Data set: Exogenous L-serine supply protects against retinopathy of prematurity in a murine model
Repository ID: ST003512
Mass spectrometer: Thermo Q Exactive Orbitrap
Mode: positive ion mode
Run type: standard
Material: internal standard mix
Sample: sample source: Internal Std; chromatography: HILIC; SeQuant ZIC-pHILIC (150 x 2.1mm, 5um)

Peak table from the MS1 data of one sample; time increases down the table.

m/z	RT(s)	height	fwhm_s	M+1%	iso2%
164.9949	532	6.9e3	18	-	-
136.0753	534	8.2e3	33	-	-
244.0918	534	7.7e3	37	-	-
121.0313	535	1.0e4	225	-	-
224.0439	537	6.1e3	32	-	-
189.0402	537	6.0e3	10	-	-
107.0856	541	8.8e3	30	-	-
206.1233	541	8.4e3	11	-	-
122.0583	541	7.1e3	21	-	-
145.0133	542	4.1e4	20	-	-
122.1054	542	1.2e4	22	-	-
273.0390	542	7.9e3	56	-	-
203.1383	542	7.1e3	114	-	-
210.8980	544	1.3e4	54	-	-
124.1119	544	8.2e3	83	-	-
183.1009	544	6.4e3	14	-	-
135.1165	545	7.0e3	52	-	-
146.1171	545	7.0e3	13	-	-
182.0805	545	6.5e3	31	-	-
155.0810	545	6.3e3	8	-	-
202.1542	546	8.7e3	42	-	-
196.8836	546	6.7e3	57	-	-
108.0809	546	6.0e3	26	-	-
137.1161	548	4.5e4	15	-	-
164.1356	548	6.6e3	40	-	-
306.0797	549	4.6e4	15	-	-
284.0979	549	2.6e4	15	-	-
322.0536	549	2.6e4	14	-	-
90.0950	549	2.0e4	14	-	-
433.3299	549	6.4e3	33	-	-
102.1279	552	5.6e4	386	-	-
113.0710	552	5.4e4	6	-	-
137.0818	552	4.8e4	8	-	-
87.0557	552	4.6e4	6	-	-
89.0713	552	4.2e4	6	-	-
126.0660	552	3.6e4	6	-	-
85.0764	552	3.6e4	6	-	-
89.0349	552	3.0e4	6	-	-
116.0818	552	2.9e4	7	-	-
100.0508	552	2.7e4	6	-	-
154.0970	552	2.6e4	7	-	-
115.0866	552	2.6e4	6	-	-
213.1260	552	2.4e4	6	-	-
156.0762	552	2.3e4	4	-	-
136.0866	552	2.3e4	6	-	-
170.0918	552	2.2e4	7	-	-
87.0921	552	2.1e4	7	-	-
146.0919	552	1.9e4	7	-	-
99.0919	552	1.6e4	6	-	-
184.1801	552	1.6e4	7	-	-
210.1957	552	1.4e4	6	-	-
193.1076	552	1.4e4	13	-	-
184.1074	552	1.4e4	10	-	-
116.1070	552	1.3e4	113	-	-
168.1126	552	1.3e4	15	-	-
163.0973	552	1.3e4	7	-	-
143.0812	552	1.1e4	6	-	-
72.0449	552	9.3e3	35	-	-
150.1120	552	9.2e3	59	-	-
115.0502	552	7.9e3	15	-	-
151.0111	552	6.5e3	24	-	-
134.1172	552	6.3e3	21	-	-
144.9497	553	4.2e4	14	-	-
95.0243	553	1.2e4	17	-	-
199.9845	553	7.9e3	123	-	-
78.3570	553	7.7e3	69	-	-
275.9268	553	6.7e3	25	-	-
144.1016	555	1.4e4	26	-	-
274.9306	555	6.7e3	51	-	-
164.9824	555	6.2e3	140	-	-
113.0346	556	2.5e4	13	-	-
136.0997	558	9.8e3	8	-	-
111.0805	558	8.5e3	32	-	-
276.1067	558	6.1e3	19	-	-
144.9501	559	4.1e4	5	-	-
208.1171	559	7.5e3	120	-	-
83.0496	559	7.4e3	120	-	-
318.9375	559	6.9e3	40	-	-
96.9954	559	6.1e3	22	-	-
124.0999	560	7.3e3	12	-	-
139.0750	560	7.2e3	33	-	-
179.0631	560	6.5e3	86	-	-
252.1252	562	8.1e3	139	-	-
145.0136	563	4.4e4	18	-	-
147.0124	563	1.9e4	36	-	-
385.1770	563	9.0e3	74	-	-
429.1467	563	9.0e3	29	-	-
400.8862	563	6.6e3	50	-	-
174.1120	563	6.0e3	8	-	-
349.0733	564	4.9e4	192	-	-
144.9272	564	3.4e4	53	-	-
194.8852	564	3.0e4	178	-	-
391.9593	564	1.3e4	56	-	-
331.0628	564	9.0e3	105	-	-
142.1588	564	7.4e3	21	-	-
382.8754	564	7.1e3	53	-	-
285.0067	564	7.0e3	46	-	-
474.8922	564	6.7e3	57	-	-
176.9609	564	6.7e3	32	-	-
104.0900	564	6.1e3	46	-	-
192.8871	566	3.0e4	156	-	-
220.9899	566	9.2e3	171	-	-
242.1044	566	8.4e3	54	-	-
343.1302	566	7.5e3	72	-	-
225.0936	566	6.9e3	57	-	-
129.0544	566	6.7e3	47	-	-
266.0737	566	6.3e3	36	-	-
224.0439	566	6.2e3	43	-	-
396.9149	567	1.6e4	60	-	-
218.9356	567	1.4e4	49	-	-
231.0462	567	1.4e4	111	-	-
267.1077	567	9.8e3	348	-	-
286.0408	567	9.3e3	51	-	-
160.9008	567	7.9e3	54	-	-
387.1355	567	6.9e3	53	-	-
123.0794	567	6.7e3	15	-	-
150.0545	567	6.2e3	14	-	-
114.1127	567	6.2e3	90	-	-
236.9154	569	2.6e4	182	-	-
146.9483	569	1.5e4	7	-	-
122.1060	569	1.1e4	8	-	-
275.9269	569	7.0e3	18	-	-
420.3175	569	6.7e3	76	-	-
220.9245	569	6.2e3	61	-	-
112.0870	570	2.8e4	6	-	-
137.0818	570	1.4e4	11	-	-
124.1119	570	1.0e4	23	-	-
128.0816	570	9.7e3	11	-	-
156.1490	570	8.6e3	40	-	-
257.9541	570	7.5e3	36	-	-
416.3717	570	6.6e3	12	-	-
273.0597	570	6.4e3	15	-	-
185.1166	571	7.9e3	88	-	-
192.0317	571	7.4e3	29	-	-
108.0558	571	6.1e3	11	-	-
144.9502	573	4.3e4	17	-	-
146.9471	573	1.9e4	15	-	-
357.1457	573	1.5e4	65	-	-
288.2018	573	1.5e4	112	-	-
78.9561	573	1.4e4	50	-	-
323.0003	573	1.3e4	47	-	-
204.1222	573	1.1e4	18	-	-
231.0651	573	8.3e3	49	-	-
388.3408	573	6.6e3	47	-	-
114.1113	573	6.2e3	68	-	-
320.2420	573	6.1e3	45	-	-
213.0725	573	6.1e3	43	-	-
245.0232	574	3.0e4	195	-	-
153.0905	574	6.5e3	70	-	-
167.0250	574	6.1e3	15	-	-
190.0501	575	5.7e4	57	-	-
230.0528	575	2.9e4	159	-	-
278.9020	575	1.8e4	51	-	-
251.0310	575	1.3e4	51	-	-
72.0449	575	6.5e3	25	-	-
721.6435	575	6.1e3	11	-	-
294.8759	575	6.0e3	29	-	-
105.0741	577	2.0e4	214	-	-
240.0000	577	1.6e4	202	-	-
326.8427	577	1.3e4	54	-	-
122.1054	577	1.2e4	88	-	-
116.0019	577	9.9e3	51	-	-
118.1095	577	8.3e3	11	-	-
200.0729	577	7.7e3	95	-	-
234.9108	577	7.1e3	35	-	-
151.0289	577	6.6e3	61	-	-
174.0380	577	6.1e3	22	-	-
235.0599	578	3.9e4	196	-	-
307.0264	578	3.9e4	58	-	-
141.1382	578	2.9e4	200	-	-
253.9449	578	8.0e3	40	-	-
299.2570	578	7.4e3	69	-	-
166.1068	580	1.7e4	61	-	-
345.0963	580	7.7e3	46	-	-
120.0654	580	6.6e3	58	-	-
144.9506	581	4.2e4	22	-	-
137.9835	581	7.7e3	33	-	-
107.0856	581	6.9e3	29	-	-
167.0332	583	1.7e4	8	-	-
146.9482	583	1.6e4	21	-	-
226.9707	583	1.3e4	8	-	-
232.9788	583	8.0e3	8	-	-
210.9969	584	5.1e4	8	-	-
189.0150	584	9.3e3	10	-	-
124.1246	587	4.2e4	10	-	-
138.0545	587	2.2e4	15	-	-
333.0850	587	2.1e4	8	-	-
355.0668	587	8.6e3	7	-	-
77.0792	588	4.6e4	8	-	-
168.0636	588	4.2e4	10	-	-
83.0607	588	2.7e4	10	-	-
202.0764	588	2.1e4	15	-	-
244.0990	588	1.4e4	15	-	-
84.6719	588	7.8e3	17	-	-
78.3570	588	7.8e3	36	-	-
282.1184	589	5.0e4	11	18	-
145.0139	589	3.6e4	10	-	-
150.0769	589	1.2e4	12	-	-
185.1165	589	8.2e3	15	-	-
100.0944	589	6.3e3	12	-	-
